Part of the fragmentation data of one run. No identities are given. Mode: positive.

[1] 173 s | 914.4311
[229.1528 11], [471.1948 8], [565.2020 9], [582.2272 14], [599.2520 20], [651.2475 8], [652.2330 15], [668.2751 13], [669.2599 37], [670.2644 12], [686.2853 41], [687.2895 12], [897.4065 9], [914.4333 100]

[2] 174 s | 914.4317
[229.1537 18], [471.1932 19], [565.1961 23], [582.2224 29], [583.2314 15], [599.2546 22], [651.2475 17], [652.2377 25], [668.2729 18], [669.2599 51], [670.2605 14], [686.2837 40], [687.2903 15], [914.4333 100]

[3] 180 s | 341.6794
[86.0967 17], [110.0710 100], [130.0859 6], [156.0778 10], [207.0881 9], [212.0912 8], [221.1033 11], [249.0959 9], [252.1077 11], [253.0921 16], [267.1080 12], [288.1055 7], [306.1183 29], [324.1292 24]

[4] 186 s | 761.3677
[185.1638 56], [213.1589 42], [290.1385 25], [328.1814 31], [359.1520 22], [375.1176 60], [415.2214 30], [432.1372 27], [434.1856 40], [549.2203 24], [587.2745 39], [644.2872 30], [743.3621 20], [761.3708 100]

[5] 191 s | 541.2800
[110.0733 3], [129.1031 4], [136.0759 6], [143.1187 5], [187.1440 100], [188.1485 8], [215.1380 20], [216.1409 4], [258.1426 8], [275.1700 7], [278.1139 4], [388.2587 3], [480.1667 5], [502.2976 3]

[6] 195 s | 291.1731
[84.0461 6], [84.0820 5], [110.0714 100], [120.0803 12], [129.1035 6], [138.0644 6], [178.1326 46], [206.1272 6], [207.1117 5], [223.1537 56], [224.1573 11], [233.1391 17], [234.1281 6], [251.1488 39]

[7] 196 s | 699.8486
[102.0555 3], [129.1024 23], [213.1224 3], [214.1155 3], [229.1532 100], [230.1542 13], [242.1879 3], [318.1338 4], [357.2483 11], [484.2293 3], [586.2801 4], [696.3410 3], [697.3357 4], [699.8489 29]

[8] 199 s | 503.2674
[110.0713 14], [129.1021 25], [201.1225 8], [213.0826 8], [215.1400 18], [217.0840 9], [224.1113 8], [229.1530 100], [235.0793 14], [243.1342 24], [252.1076 28], [257.1385 12], [285.1339 17], [367.1380 10]

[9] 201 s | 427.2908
[86.0979 23], [104.1083 8], [110.0751 8], [120.0830 8], [129.1036 10], [136.0772 13], [143.1192 7], [183.1505 9], [184.0727 100], [184.1052 8], [186.0794 7], [199.1070 7], [212.1053 12], [215.1383 28]

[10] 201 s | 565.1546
[295.0579 42], [307.0594 32], [325.0692 61], [337.0711 38], [349.0701 54], [379.0815 100], [380.0846 28], [391.0825 51], [397.0925 28], [403.0824 23], [409.0898 62], [427.1034 28], [433.0928 38], [451.1012 25]

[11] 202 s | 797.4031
[203.1026 22], [215.1394 38], [268.1666 28], [274.1402 15], [286.1775 15], [397.2115 32], [415.2190 33], [484.2069 35], [486.2567 27], [528.3040 39], [581.3365 18], [583.2709 100], [584.2764 28], [599.3398 42]

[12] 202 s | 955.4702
[215.1383 14], [268.1659 18], [474.1805 24], [475.1953 7], [482.2956 34], [483.2988 13], [642.2766 14], [643.2778 5], [713.3502 8], [723.3298 9], [741.3394 100], [742.3397 38], [743.3434 7], [955.4704 29]

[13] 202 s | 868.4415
[169.0965 8], [215.1391 17], [268.1637 18], [387.1482 12], [454.2320 7], [468.2445 6], [482.2975 18], [555.2424 15], [626.3147 13], [636.2983 7], [654.3096 100], [655.3120 32], [656.3118 7], [868.4396 29]

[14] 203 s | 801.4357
[203.1024 58], [274.1375 27], [286.1755 29], [326.1721 24], [344.1823 23], [397.2089 54], [415.2206 81], [416.2220 24], [468.2444 34], [486.2547 59], [528.3029 63], [581.3292 29], [599.3409 100], [600.3423 24]

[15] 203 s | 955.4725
[201.1294 6], [204.0869 6], [215.1368 15], [268.1645 10], [456.1705 7], [474.1830 17], [482.2943 33], [483.2946 8], [642.2763 14], [741.2702 7], [741.3405 100], [742.3458 44], [743.3467 13], [955.4710 53]

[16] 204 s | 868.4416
[215.1376 27], [268.1617 19], [314.2048 8], [387.1530 13], [468.2469 13], [482.2965 20], [483.3015 8], [525.2589 7], [555.2361 12], [626.3216 9], [654.3126 100], [655.3138 23], [656.3273 8], [868.4384 24]

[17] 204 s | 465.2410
[86.0998 27], [120.0820 38], [129.1011 36], [136.0756 100], [175.1176 22], [185.1662 24], [187.1087 22], [189.1218 52], [203.0976 26], [207.1135 25], [229.1521 30], [249.1589 77], [251.1006 87], [277.1517 50]

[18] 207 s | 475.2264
[110.0719 10], [136.0750 100], [137.0801 7], [156.0757 29], [215.1346 4], [221.0916 11], [235.1165 24], [253.1273 62], [254.1307 9], [265.1162 34], [266.1183 6], [292.1271 10], [293.1124 13], [350.1321 6]

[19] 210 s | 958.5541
[215.1334 3], [229.1526 2], [445.2301 2], [447.2540 5], [448.2647 2], [484.3068 2], [543.2780 3], [613.3519 3], [631.3720 6], [632.3730 2], [771.3921 2], [955.5058 2], [956.5085 5], [958.5549 100]

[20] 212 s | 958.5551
[130.0835 7], [177.0533 7], [192.0590 5], [202.1172 9], [208.0524 7], [215.1354 7], [319.1299 7], [333.2116 8], [485.2691 8], [581.2941 6], [713.3616 6], [741.3542 7], [888.3739 10], [958.5561 100]

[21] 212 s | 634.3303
[120.0820 16], [147.0780 17], [173.0887 17], [215.1374 17], [227.1376 94], [228.1366 22], [243.1335 60], [263.1378 100], [264.1425 18], [277.1506 37], [374.2078 56], [406.1967 69], [489.2667 34], [491.2844 17]

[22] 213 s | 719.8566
[173.1296 29], [175.1196 18], [201.1268 19], [215.1407 13], [315.1606 14], [361.1833 27], [398.2050 15], [416.2113 13], [499.2489 16], [628.3404 100], [629.3515 30], [630.2850 13], [648.3018 17], [719.8583 37]

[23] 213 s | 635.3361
[116.0722 26], [120.0815 65], [136.0747 97], [177.0519 23], [199.1442 79], [215.1396 80], [227.1366 74], [228.1408 27], [243.1322 100], [249.1599 30], [263.1366 96], [277.1548 34], [295.1664 31], [406.1931 39]

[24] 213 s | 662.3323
[138.0508 10], [175.1116 9], [177.0513 25], [183.1525 11], [186.0876 9], [201.1272 11], [203.1077 11], [227.0650 10], [229.1539 100], [530.2334 8], [617.2370 15], [659.2921 9], [660.3463 21], [660.3925 18]

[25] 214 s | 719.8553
[86.0993 15], [173.1295 19], [175.1174 17], [201.1180 30], [208.0567 19], [213.1211 13], [361.1826 27], [398.2024 20], [416.2130 16], [628.3364 100], [629.3427 41], [630.3072 15], [648.3082 14], [719.8510 32]

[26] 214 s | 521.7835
[120.0835 17], [127.0876 27], [136.0764 100], [155.0806 37], [159.0900 26], [173.1277 28], [177.0538 49], [215.1367 24], [219.1345 20], [229.1117 20], [265.1174 18], [265.1539 18], [292.1283 21], [293.1097 24]

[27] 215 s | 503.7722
[86.0981 21], [120.0831 8], [129.1036 15], [136.0747 100], [159.0758 7], [169.0960 9], [171.1130 10], [185.0889 7], [212.1018 9], [215.1380 10], [229.1532 8], [243.1291 14], [251.1031 7], [488.2449 7]

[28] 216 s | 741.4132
[183.1500 10], [211.1472 14], [213.0814 11], [301.1122 12], [398.1711 36], [400.2181 22], [483.2524 14], [497.2388 16], [511.2498 32], [582.3287 24], [610.3194 23], [611.3304 16], [628.3334 18], [741.4115 100]

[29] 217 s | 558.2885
[127.0867 30], [155.0834 51], [160.0798 50], [205.0977 56], [215.1370 45], [233.0952 46], [244.0921 94], [272.1702 34], [315.1317 32], [329.1820 100], [357.1745 83], [400.2156 35], [428.2147 42], [533.2823 32]

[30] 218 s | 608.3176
[101.0715 44], [231.1129 80], [244.1635 68], [249.1217 100], [259.1070 81], [263.1372 40], [276.1331 46], [277.1173 48], [347.1849 32], [387.1654 97], [405.1737 48], [502.2520 51], [568.2956 33], [601.3170 32]

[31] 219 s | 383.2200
[104.0534 74], [120.0810 100], [129.1019 40], [130.0884 37], [136.0766 45], [147.1131 81], [149.0752 55], [214.1552 64], [219.1490 54], [233.1642 44], [242.1491 42], [246.1804 54], [260.1072 45], [261.1546 32]

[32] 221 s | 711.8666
[185.1662 11], [200.1364 13], [208.0612 9], [213.1581 9], [217.1232 6], [228.1369 5], [229.1534 100], [230.1191 5], [230.1574 13], [235.1026 4], [352.1228 5], [407.2194 5], [416.2086 5], [431.2150 5]

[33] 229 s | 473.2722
[101.0732 22], [120.0819 35], [130.0483 23], [136.0763 22], [143.1192 19], [175.1180 21], [187.1433 25], [197.1295 28], [201.1210 19], [215.1352 21], [229.1170 35], [229.1519 100], [242.1484 45], [428.2644 80]

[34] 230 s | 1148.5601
[204.0862 6], [207.0667 6], [274.0938 7], [393.2152 5], [456.2490 6], [627.3104 5], [693.3220 9], [756.3577 10], [822.3550 9], [884.4130 16], [885.4380 5], [935.4656 8], [1031.5018 10], [1148.5623 100]

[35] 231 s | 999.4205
[147.1111 34], [234.1440 100], [387.1501 74], [420.2227 79], [421.2240 24], [545.2371 33], [573.2314 82], [574.2296 27], [630.2552 67], [631.2528 23], [793.3117 47], [817.3812 34], [931.4302 23], [999.4199 27]

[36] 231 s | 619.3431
[120.0810 17], [177.0549 100], [201.1227 17], [217.1354 18], [298.1735 20], [314.1500 23], [332.1608 26], [393.9709 16], [413.9782 17], [475.9951 20], [477.9854 33], [540.0057 94], [558.0198 29], [619.3389 16]

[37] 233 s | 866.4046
[129.1053 18], [192.0661 13], [204.0847 13], [207.0599 19], [244.0893 14], [246.1165 13], [261.1199 14], [263.0977 16], [333.1906 20], [355.1554 12], [433.1760 12], [443.2467 12], [491.2618 31], [866.4064 100]

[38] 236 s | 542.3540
[120.0820 9], [129.1030 7], [146.0596 100], [147.0630 15], [162.0557 12], [174.0560 13], [177.1013 9], [187.1448 10], [192.0644 10], [197.1298 10], [200.1413 7], [201.1230 9], [215.1353 19], [229.1536 10]

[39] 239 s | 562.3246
[120.0830 55], [136.0749 24], [157.0940 25], [167.0801 48], [173.1264 69], [185.0898 100], [201.1245 40], [217.1321 61], [231.1671 22], [245.1274 81], [314.1473 49], [332.1577 68], [415.2567 36], [562.3265 24]

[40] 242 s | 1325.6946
[207.0654 11], [352.1007 11], [482.2827 8], [544.1851 8], [651.3690 48], [652.3832 12], [844.4009 12], [845.3918 9], [1047.4305 7], [1111.5802 21], [1112.6174 10], [1113.5629 7], [1229.3552 8], [1325.7114 100]

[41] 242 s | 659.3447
[136.0765 8], [159.0903 6], [173.1281 6], [187.1447 19], [215.1394 100], [229.1143 8], [233.1482 11], [300.1223 6], [399.2648 8], [411.2600 6], [514.2524 6], [532.2652 18], [533.2676 7], [558.3242 6]

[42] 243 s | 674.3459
[136.0790 8], [215.1380 100], [216.1387 8], [229.1566 11], [243.1307 9], [261.0930 8], [263.1399 8], [318.1230 14], [431.2097 15], [463.2587 11], [480.2713 8], [544.2984 11], [671.3744 8], [674.3410 16]

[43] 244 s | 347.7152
[86.0975 21], [110.0720 37], [120.0826 16], [132.1051 11], [178.1351 22], [187.1439 16], [223.1545 51], [224.1570 15], [242.1492 10], [251.1490 100], [252.1522 27], [268.1777 17], [302.1629 15], [344.1721 17]

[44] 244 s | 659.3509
[116.0718 12], [136.0754 13], [159.0938 16], [173.1256 21], [187.1407 11], [203.0988 10], [215.1405 100], [216.1445 10], [229.1175 10], [263.1357 10], [274.1177 13], [276.1272 9], [302.1130 9], [530.2825 10]

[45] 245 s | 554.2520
[86.0976 29], [120.0830 29], [136.0390 100], [175.1201 16], [187.1441 15], [199.1795 48], [213.1232 15], [215.1361 36], [229.1523 67], [230.1573 19], [249.1195 19], [265.1526 31], [511.2584 28], [512.2577 16]

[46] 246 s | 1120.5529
[190.0495 4], [207.0676 7], [380.1458 7], [398.1647 8], [493.2292 5], [497.2336 7], [628.3322 77], [629.3406 20], [741.4159 9], [870.4579 4], [890.3944 9], [989.4618 10], [990.4705 10], [1120.5548 100]

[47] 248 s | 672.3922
[171.1133 33], [185.1296 53], [229.1554 34], [242.1492 45], [244.0949 69], [311.1684 34], [315.1293 34], [329.1817 100], [357.1779 79], [358.1814 33], [383.1996 33], [400.2211 59], [428.2146 100], [541.3074 36]

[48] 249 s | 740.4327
[189.1211 69], [200.1020 24], [296.1983 38], [299.1698 42], [317.1826 75], [318.1826 25], [385.2425 22], [453.2459 73], [513.3004 35], [524.2815 33], [566.3345 21], [641.3647 100], [642.3672 34], [726.4147 43]

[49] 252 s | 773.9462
[126.0220 4], [337.2534 3], [355.2632 2], [462.2669 20], [463.2687 6], [480.2776 100], [481.2809 30], [482.2782 7], [498.2871 22], [499.2901 5], [500.2960 2], [516.2972 9]

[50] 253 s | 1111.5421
[207.0673 13], [316.0760 11], [336.1014 11], [462.2641 67], [463.2731 12], [480.2764 100], [481.2789 42], [482.2888 13], [498.2341 10], [498.2829 90], [499.2973 20], [516.3005 27], [538.3003 10], [1031.5929 18]

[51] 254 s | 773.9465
[126.0230 4], [337.2487 3], [355.2600 2], [462.2654 17], [463.2709 5], [480.2773 100], [481.2812 28], [482.2786 9], [483.2815 2], [498.2864 22], [499.2916 7], [516.2979 7]

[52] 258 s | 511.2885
[120.0791 14], [126.0257 21], [171.1470 45], [177.0543 100], [199.1409 18], [229.1547 15], [233.1630 17], [335.2380 24], [359.1993 14], [371.2617 21], [416.2143 14], [460.2501 22], [478.2714 19], [496.2790 24]

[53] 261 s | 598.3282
[86.0981 14], [120.0790 22], [200.1356 13], [211.1446 12], [229.1552 19], [261.1571 13], [337.2515 33], [339.1485 13], [396.1831 18], [400.2753 18], [462.2678 100], [463.2673 39], [480.2787 22], [513.2512 12]

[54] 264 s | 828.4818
[177.0557 19], [229.1538 100], [283.1349 18], [311.1355 73], [312.1502 21], [355.2307 19], [356.2191 26], [385.2468 21], [428.2195 27], [442.1683 19], [443.1770 20], [513.3036 17], [541.3024 38], [598.3334 18]

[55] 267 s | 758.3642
[86.0958 2], [141.0983 3], [169.0984 4], [187.1011 2], [203.1011 100], [204.1055 10], [316.1853 7], [722.3644 3], [758.3688 8]

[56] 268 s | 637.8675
[136.0763 6], [199.1436 15], [199.1803 44], [200.1816 9], [227.1751 100], [228.1797 8], [263.1375 8], [281.2238 7], [326.2440 40], [327.2413 6], [397.3121 6], [425.3134 13], [475.2929 8], [588.3755 6]

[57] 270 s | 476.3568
[79.0563 12], [81.0691 18], [85.0279 17], [121.1035 14], [129.0995 11], [130.0646 16], [135.1141 17], [139.1119 13], [144.0989 19], [187.1435 22], [239.1259 14], [262.2135 16], [279.2285 14], [476.3555 100]

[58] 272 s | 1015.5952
[136.0781 7], [337.2552 15], [462.2659 100], [463.2745 27], [464.2591 14], [480.2184 7], [480.2804 80], [481.2729 23], [482.2845 6], [498.2230 10], [498.2842 56], [499.2859 11], [516.2948 43], [517.2974 8]

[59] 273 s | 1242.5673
[229.1546 100], [230.1565 11], [231.1609 4], [392.1852 4], [392.2202 16], [393.2173 8], [462.2698 6], [480.2819 9], [498.3024 5], [505.2903 4], [516.3047 7], [517.3085 4], [1031.5729 9], [1032.6133 4]

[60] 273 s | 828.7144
[136.0753 8], [159.0887 10], [201.0872 8], [203.1010 8], [229.1527 100], [230.1577 16], [254.1114 7], [272.1262 5], [387.1499 24], [392.2154 7], [462.2626 13], [463.2777 7], [480.2852 6], [630.2477 6]

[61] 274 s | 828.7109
[136.0770 6], [159.0935 9], [201.0853 6], [229.1545 100], [230.1582 13], [254.1126 11], [272.1219 11], [274.1037 10], [387.1508 13], [392.2194 9], [462.2677 6], [480.2742 4], [573.2310 7], [630.2499 6]

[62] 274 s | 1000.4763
[229.1540 100], [230.1569 12], [337.2527 14], [392.2186 18], [393.2149 5], [462.2666 98], [463.2662 31], [464.2701 10], [480.2772 56], [481.2801 17], [498.2865 47], [499.2891 17], [516.3035 16], [517.3080 6]

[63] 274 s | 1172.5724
[229.1529 100], [230.1601 10], [392.2164 17], [462.2703 19], [480.2760 26], [481.2799 15], [498.2866 28], [499.2826 8], [516.2914 20], [533.3150 8], [1031.5856 34], [1032.5902 15], [1033.5961 11], [1034.5657 8]

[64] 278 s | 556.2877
[120.0817 16], [129.0997 19], [136.0777 12], [177.0541 14], [201.1206 100], [227.1034 10], [229.1157 28], [235.1161 10], [260.1461 10], [260.1914 35], [267.1681 10], [295.1629 13], [554.2465 26], [554.3400 14]

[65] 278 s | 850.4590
[177.0524 6], [203.1039 5], [215.1384 100], [216.1372 7], [228.0948 4], [308.2169 9], [326.2307 14], [439.1899 7], [585.2255 21], [586.2185 8], [587.2220 7], [615.2316 19], [616.2311 6], [848.4743 4]

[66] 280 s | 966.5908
[207.0589 23], [215.1400 100], [244.1652 78], [245.1695 15], [326.2308 27], [357.2483 29], [470.3340 20], [498.2581 20], [627.3360 16], [726.4064 51], [727.4152 27], [839.4994 40], [840.4909 16], [966.5909 47]

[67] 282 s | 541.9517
[86.0958 26], [130.0859 22], [136.0741 60], [147.1086 55], [183.1115 34], [196.0604 15], [201.1223 100], [215.1357 17], [229.1168 58], [263.1361 23], [277.2152 14], [278.1526 26], [279.1282 15], [342.2035 14]

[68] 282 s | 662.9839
[119.0821 24], [120.0815 13], [130.0840 12], [195.0758 31], [202.1187 12], [207.0580 12], [215.1418 19], [217.1313 15], [230.1098 100], [231.0895 12], [231.1136 12], [314.1463 16], [371.2441 13], [572.2178 16]

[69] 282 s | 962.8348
[208.0636 8], [215.1387 100], [216.1416 16], [244.1664 19], [268.1645 7], [357.2541 21], [442.2799 7], [482.2955 16], [603.3068 8], [726.4228 8], [766.6780 7], [815.4350 10], [839.4941 10], [960.5374 19]

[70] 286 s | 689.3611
[120.0795 32], [136.0769 24], [159.0887 14], [159.1131 60], [177.0514 18], [187.1060 100], [188.1131 20], [245.1236 14], [251.1260 12], [316.1493 59], [400.1558 11], [513.3152 12], [632.3774 35], [633.3810 12]

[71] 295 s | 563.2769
[120.0744 14], [209.1191 24], [225.1530 43], [226.1571 16], [253.1443 100], [254.1467 9], [263.1316 80], [264.1330 13], [273.1536 30], [301.1443 19], [356.1858 18], [400.2104 35], [515.2680 17], [561.3054 12]

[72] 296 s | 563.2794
[116.0665 34], [120.0735 26], [124.1105 9], [136.0678 9], [169.1262 15], [181.1299 36], [209.1245 10], [225.1541 100], [226.1597 14], [253.1502 61], [263.1322 46], [273.1530 35], [274.1566 9], [561.3215 10]

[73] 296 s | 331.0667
[72.9107 3], [131.0392 3], [149.0973 4], [166.0611 6], [167.0800 5], [182.0577 26], [183.0201 4], [183.1133 4], [194.0536 8], [195.0618 5], [199.0436 4], [228.0442 100], [229.0467 13], [230.0476 3]

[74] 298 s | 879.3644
[177.0502 100], [178.0555 15], [265.1451 82], [291.1252 71], [292.1312 18], [325.1019 28], [351.0742 21], [439.1714 29], [440.1719 16], [589.2383 25], [615.2148 28], [703.3193 29], [704.3248 20], [879.3746 31]

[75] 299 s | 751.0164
[159.0865 27], [173.1296 100], [177.0494 12], [201.0976 16], [201.1252 61], [215.1337 18], [251.1140 11], [307.2573 12], [316.1469 73], [451.2259 31], [464.2755 14], [479.2162 22], [582.3061 11], [680.3080 11]

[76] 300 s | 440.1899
[145.0267 34], [146.0235 5], [149.0576 8], [175.0448 6], [177.0524 100], [178.0565 14], [239.1114 4], [265.1588 5], [308.0632 5], [319.2180 4], [325.0975 6], [337.2280 6], [351.0865 5], [422.1443 4]

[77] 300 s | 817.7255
[173.1276 100], [174.1295 12], [201.1220 73], [251.1017 15], [316.1476 91], [317.1489 23], [451.2113 30], [452.2112 9], [479.2102 41], [480.2105 9], [637.2903 10], [665.2878 23], [666.2970 10], [766.3440 9]

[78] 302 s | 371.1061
[85.0214 5], [101.1095 6], [103.0558 8], [112.0851 7], [146.1331 7], [149.1292 9], [156.0820 6], [168.0799 5], [176.0674 6], [182.0557 10], [212.0737 5], [228.0448 100], [229.0500 26], [230.0501 9]

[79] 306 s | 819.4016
[173.1275 100], [174.1295 8], [201.1218 63], [202.1257 8], [251.1023 7], [316.1491 89], [317.1520 13], [451.2149 24], [479.2115 47], [480.2173 10], [637.2958 10], [665.2964 16], [666.2985 7], [761.3884 8]

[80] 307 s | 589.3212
[116.0713 14], [120.0822 8], [136.0719 8], [176.1092 8], [219.1352 8], [220.0960 100], [221.0986 15], [222.0574 5], [229.1557 12], [237.1512 5], [267.1645 6], [289.1829 6], [334.1782 6], [361.1663 6]

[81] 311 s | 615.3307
[86.0978 13], [120.0817 11], [145.0296 12], [177.0546 100], [200.1401 10], [246.1098 8], [300.1588 8], [359.1873 9], [360.1932 15], [369.1786 19], [387.1870 14], [437.1642 36], [488.2855 10], [613.2230 11]

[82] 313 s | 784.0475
[145.0500 10], [173.1290 100], [201.1209 79], [202.1185 14], [251.1031 13], [263.2314 13], [279.0966 10], [279.2272 10], [281.2448 10], [316.1494 97], [317.1566 18], [451.2159 11], [479.2118 35], [778.4104 10]

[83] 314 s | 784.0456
[159.0884 10], [173.1292 100], [174.1362 11], [201.1229 51], [202.1237 10], [229.1193 9], [251.1039 10], [281.2446 13], [316.1520 89], [317.1500 11], [325.1179 10], [451.2126 15], [479.2184 26], [665.2969 11]

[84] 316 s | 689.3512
[86.0989 7], [120.0876 6], [143.1195 6], [192.0619 11], [337.2528 18], [462.2650 100], [463.2692 34], [464.2708 11], [480.2733 8], [653.3086 9], [654.3207 10], [671.3373 9], [672.3487 6], [673.3622 6]

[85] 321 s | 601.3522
[129.0993 9], [187.0693 12], [200.0684 9], [227.1782 12], [278.1566 16], [285.1250 16], [299.0659 11], [299.1371 100], [300.1406 23], [303.1339 12], [329.1852 18], [357.1800 10], [374.2076 9], [391.2486 10]

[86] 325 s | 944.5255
[129.0553 17], [141.0155 18], [147.0646 11], [159.0277 11], [207.0618 14], [217.1944 19], [227.1735 13], [423.3576 52], [424.3653 22], [441.3685 100], [442.3700 26], [599.3766 13], [600.4033 11], [617.4051 13]

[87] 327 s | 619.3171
[291.9371 10], [331.9490 18], [352.9448 8], [393.9696 15], [413.9720 14], [415.9709 14], [442.3546 7], [455.9856 30], [475.9862 14], [477.9893 38], [522.2642 8], [540.0040 100], [541.0065 9], [558.0165 29]

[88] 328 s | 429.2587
[85.0109 18], [85.0308 53], [121.1038 26], [137.0989 22], [147.1180 19], [203.1761 20], [213.1650 40], [231.1753 25], [232.1804 20], [249.1850 100], [250.1857 33], [308.1694 21], [310.2756 23], [351.2083 22]

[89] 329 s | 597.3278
[110.0747 10], [136.0761 9], [143.1158 9], [187.0691 18], [197.0812 100], [210.0909 15], [226.0845 9], [238.0862 22], [241.0783 9], [242.1636 12], [244.0905 18], [256.0970 12], [323.1730 9], [329.1726 12]

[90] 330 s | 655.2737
[84.0832 3], [110.0702 7], [120.0808 5], [129.1028 3], [141.0973 3], [145.0451 3], [165.0942 3], [199.1721 3], [209.1890 3], [229.1089 3], [242.1481 3], [283.1451 3], [351.1089 3], [655.2700 100]

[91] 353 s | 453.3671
[79.0597 4], [81.0750 5], [154.0810 4], [191.1525 4], [209.2089 9], [210.1874 100], [211.1586 4], [211.1905 14], [226.1712 5], [227.1905 5], [227.2107 16], [228.1871 5], [373.3384 5], [418.3529 5]

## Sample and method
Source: Mus musculus
Instrument: maXis
Background: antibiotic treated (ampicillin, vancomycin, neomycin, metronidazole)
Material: caecum
Method: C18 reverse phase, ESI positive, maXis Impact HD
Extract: methanol-water (7:3)
Health: healthy
Treatment: gavage of Tyrosocholic acid
Project: Antibiotic Mice All Tissue
Tags: Antibiotics, Bile Acids, Mice tissue
Repository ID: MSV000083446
